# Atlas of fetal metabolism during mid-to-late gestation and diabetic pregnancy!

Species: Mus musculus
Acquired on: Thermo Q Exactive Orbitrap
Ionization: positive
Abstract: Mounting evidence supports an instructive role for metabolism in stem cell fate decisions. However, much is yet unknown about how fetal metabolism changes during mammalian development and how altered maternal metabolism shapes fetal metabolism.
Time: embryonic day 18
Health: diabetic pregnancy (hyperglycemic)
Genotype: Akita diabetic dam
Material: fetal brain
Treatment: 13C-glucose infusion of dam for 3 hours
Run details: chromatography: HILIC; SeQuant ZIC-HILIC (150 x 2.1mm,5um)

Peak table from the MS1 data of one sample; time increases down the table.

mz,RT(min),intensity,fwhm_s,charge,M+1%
167.1541,0.18,2.0e4,37,-,-
138.0548,0.35,3.5e3,20,-,-
212.1171,0.41,8.4e3,34,-,-
230.1172,0.41,4.2e3,37,-,-
212.0149,0.47,4.1e4,14,-,-
171.0547,0.47,6.5e3,27,-,-
255.0687,0.52,3.9e3,20,-,-
335.1568,0.58,6.2e3,68,-,-
410.1823,0.58,4.3e3,41,-,-
177.0856,0.58,4.0e3,38,-,-
212.1353,0.63,1.9e4,68,-,-
157.1697,0.69,4.8e4,58,-,-
225.1955,0.69,5.3e3,38,-,-
218.1019,0.69,4.7e3,51,-,-
224.0910,0.69,3.6e3,27,-,-
212.0508,0.75,1.4e4,31,-,-
171.0526,0.75,1.1e4,44,-,-
262.1235,0.75,5.1e3,45,-,-
205.1180,0.75,4.6e3,45,-,-
312.1431,0.75,3.6e3,31,-,-
212.0116,0.81,7.4e4,38,-,-
236.0806,0.81,5.3e3,27,-,-
165.0674,0.81,4.2e3,38,-,-
140.0704,0.81,3.8e3,37,-,-
212.0616,0.86,6.4e4,68,-,-
206.1022,0.86,4.5e3,34,-,-
220.1323,0.92,5.6e3,58,-,-
184.9658,0.92,4.5e3,44,-,-
200.9678,0.92,4.3e3,54,-,-
100.0396,0.92,3.7e3,48,-,-
104.0826,0.98,8.3e3,48,-,-
234.1153,0.98,5.3e3,45,-,-
213.1318,0.98,5.2e3,45,-,-
118.0725,1.04,6.0e3,58,-,-
204.1593,1.04,4.0e3,17,-,-
212.1785,1.09,5.5e4,20,-,-
212.1151,1.09,1.7e4,31,-,-
171.1737,1.09,7.5e3,31,-,-
339.6202,1.09,6.3e3,68,-,-
382.0397,1.09,4.3e3,62,-,-
315.1491,1.09,3.6e3,41,-,-
212.1112,1.15,9.4e3,44,-,-
645.1244,1.15,4.9e3,62,-,-
433.0409,1.15,4.6e3,24,-,-
226.1587,1.15,3.6e3,38,-,-
212.0532,1.21,1.8e4,61,-,-
147.0802,1.21,6.0e3,44,-,-
207.1336,1.21,5.0e3,58,-,-
318.9379,1.21,4.3e3,27,-,-
212.1248,1.26,2.4e4,48,-,-
315.1575,1.32,1.5e5,58,-,-
212.0905,1.32,1.5e5,19,-,-
342.2013,1.32,3.8e4,48,-,-
212.1290,1.38,9.4e4,61,-,-
834.5286,1.42,2.2e5,12,-,-
400.2435,1.42,1.7e5,109,-,-
509.2781,1.42,1.2e5,12,-,-
389.2543,1.47,2.7e5,35,-,-
724.5264,1.47,2.4e5,29,-,-
391.2835,1.47,2.1e5,32,-,-
447.3460,1.47,1.9e5,23,-,-
72.7028,1.47,1.9e5,11,-,-
767.5377,1.47,1.8e5,14,-,-
89.7294,1.47,1.6e5,29,-,-
536.1652,1.47,1.5e5,14,-,-
359.3149,1.47,1.5e5,17,-,-
92.5086,1.47,1.1e5,11,-,-
256.8499,1.52,2.5e5,17,-,-
744.5525,1.52,2.5e5,32,-,-
87.3992,1.52,2.4e5,23,-,-
744.5882,1.52,2.2e5,23,-,-
792.5873,1.52,2.2e5,17,-,-
84.7316,1.52,2.1e5,20,-,-
794.5652,1.52,2.1e5,17,-,-
732.7611,1.52,2.0e5,20,-,-
90.0659,1.52,2.0e5,20,-,-
526.4308,1.52,1.8e5,23,-,-
81.6169,1.52,1.8e5,26,-,-
452.3943,1.52,1.7e5,23,-,-
663.4528,1.52,1.7e5,11,-,-
81.6180,1.52,1.7e5,29,-,-
86.7273,1.52,1.6e5,14,-,-
732.3263,1.52,1.6e5,23,-,-
726.5054,1.52,1.5e5,29,-,-
78.3910,1.52,1.5e5,29,-,-
87.5107,1.52,1.3e5,14,-,-
84.0607,1.52,1.2e5,11,-,-
860.6152,1.52,1.2e5,20,-,-
360.1796,1.56,2.4e5,15,-,-
109.1013,1.56,2.2e5,32,-,-
720.5515,1.56,2.1e5,14,-,-
72.0441,1.56,2.0e5,29,-,-
532.3832,1.56,1.9e5,20,-,-
557.5039,1.56,1.8e5,17,-,-
71.0848,1.56,1.7e5,17,-,-
450.3781,1.56,1.6e5,29,-,-
772.5833,1.56,1.6e5,14,-,-
311.3051,1.56,1.6e5,27,-,-
118.0651,1.56,1.1e5,21,-,-
341.3156,1.61,2.7e5,20,-,-
488.3576,1.61,2.7e5,23,-,-
364.3411,1.61,2.7e5,15,-,-
766.5562,1.61,2.7e5,21,-,-
300.6998,1.61,2.5e5,20,-,-
153.0907,1.61,2.4e5,21,-,-
306.2994,1.61,2.4e5,18,-,-
184.1693,1.61,2.4e5,29,-,-
91.2860,1.61,2.1e5,26,-,-
336.3102,1.61,2.0e5,18,-,-
356.2788,1.61,1.9e5,24,-,-
78.6149,1.61,1.9e5,20,-,-
424.3624,1.61,1.8e5,20,-,-
70.8198,1.61,1.7e5,27,-,-
296.2942,1.61,1.6e5,20,-,-
617.5971,1.61,1.6e5,24,-,-
256.2176,1.61,1.6e5,24,-,-
570.4568,1.61,1.5e5,20,-,-
256.3718,1.61,1.5e5,27,-,-
336.3255,1.61,1.5e5,26,-,-
344.2613,1.61,1.4e5,20,-,-
496.4203,1.61,1.4e5,20,-,-
676.4910,1.61,1.3e5,17,-,-
403.1745,1.66,2.6e5,12,-,-
328.3399,1.66,2.5e5,26,-,-
83.0851,1.66,2.4e5,27,-,-
302.2449,1.66,2.2e5,39,-,-
212.2005,1.66,2.1e5,24,-,-
701.5584,1.66,2.0e5,27,-,-
70.0651,1.66,1.8e5,29,-,-
299.3616,1.66,1.7e5,32,-,-
280.3260,1.66,1.5e5,21,-,-
380.3361,1.66,1.3e5,18,-,-
316.2113,1.66,1.2e5,12,-,-
608.3844,1.71,2.7e5,15,-,-
502.2927,1.71,2.5e5,18,-,-
480.3081,1.71,2.3e5,21,-,-
254.2475,1.71,2.3e5,18,-,-
256.1543,1.71,2.0e5,21,-,-
226.2163,1.71,1.9e5,24,-,-
207.1588,1.71,1.9e5,15,-,-
236.1127,1.71,1.8e5,15,-,-
326.3243,1.71,1.6e5,32,-,-
299.1680,1.71,1.2e5,32,-,-
255.1586,1.71,1.1e5,21,-,-
436.1958,1.76,2.7e5,18,-,-
107.0704,1.76,2.3e5,12,-,-
401.1586,1.76,2.3e5,18,-,-
251.1851,1.76,2.2e5,18,-,-
544.3391,1.76,2.1e5,15,-,-
309.2262,1.76,1.7e5,12,-,-
526.3114,1.76,1.1e5,12,-,-
171.1013,1.76,1.1e5,24,-,-
228.1229,1.81,2.3e5,21,-,-
272.2580,1.81,2.2e5,15,-,-
424.3415,1.81,1.5e5,15,-,-
230.1561,1.81,1.1e5,18,-,-
344.2789,1.86,2.3e5,12,-,-
210.1486,1.86,2.1e5,15,-,-
155.1064,1.86,2.0e5,36,-,-
221.1645,1.86,1.9e5,12,-,-
244.2270,1.86,1.9e5,9,-,-
266.2053,1.86,1.5e5,15,-,-
226.1798,1.86,1.5e5,24,-,-
170.0962,1.86,1.3e5,236,-,-
198.1487,1.86,1.3e5,24,-,-
416.3361,1.86,1.2e5,12,-,-
201.2041,1.86,1.2e5,21,-,-
199.1802,1.86,1.1e5,117,-,-
200.1641,1.86,1.1e5,27,-,-
301.2843,1.86,1.1e5,18,-,-
89.0602,1.86,8.3e4,12,-,-
283.1746,1.91,2.5e5,9,-,-
158.1173,1.91,2.3e5,15,-,-
224.1641,1.91,1.7e5,18,-,-
117.0911,1.91,1.6e5,9,-,-
130.0863,1.91,1.1e5,53,-,-
177.1119,1.91,9.9e4,24,-,-
141.0908,1.91,7.9e4,18,-,-
221.1697,1.96,1.8e5,15,-,-
292.2113,1.96,1.4e5,18,-,-
185.1171,1.96,1.4e5,15,-,-
228.1591,1.96,1.4e5,18,-,-
186.1122,1.96,9.6e4,12,-,-
315.1328,1.96,9.6e4,15,-,-
199.1074,1.96,8.0e4,15,-,-
223.1416,2.01,2.2e5,9,-,-
192.1402,2.01,2.2e5,12,-,-
138.1276,2.01,1.8e5,9,-,-
202.1568,2.01,1.4e5,9,-,-
216.1593,2.01,1.3e5,18,-,-
199.1484,2.01,7.9e4,15,-,-
260.1853,2.06,2.1e5,25,-,-
383.3262,2.06,1.5e5,25,-,-
359.3149,2.06,1.3e5,25,-,-
137.0808,2.06,1.2e5,19,-,-
348.3102,2.06,8.4e4,25,-,-
222.0792,2.06,8.0e4,29,-,-
282.3411,2.11,1.8e5,16,-,-
192.0855,2.11,1.2e5,19,-,-
152.0472,2.11,1.1e5,112,-,-
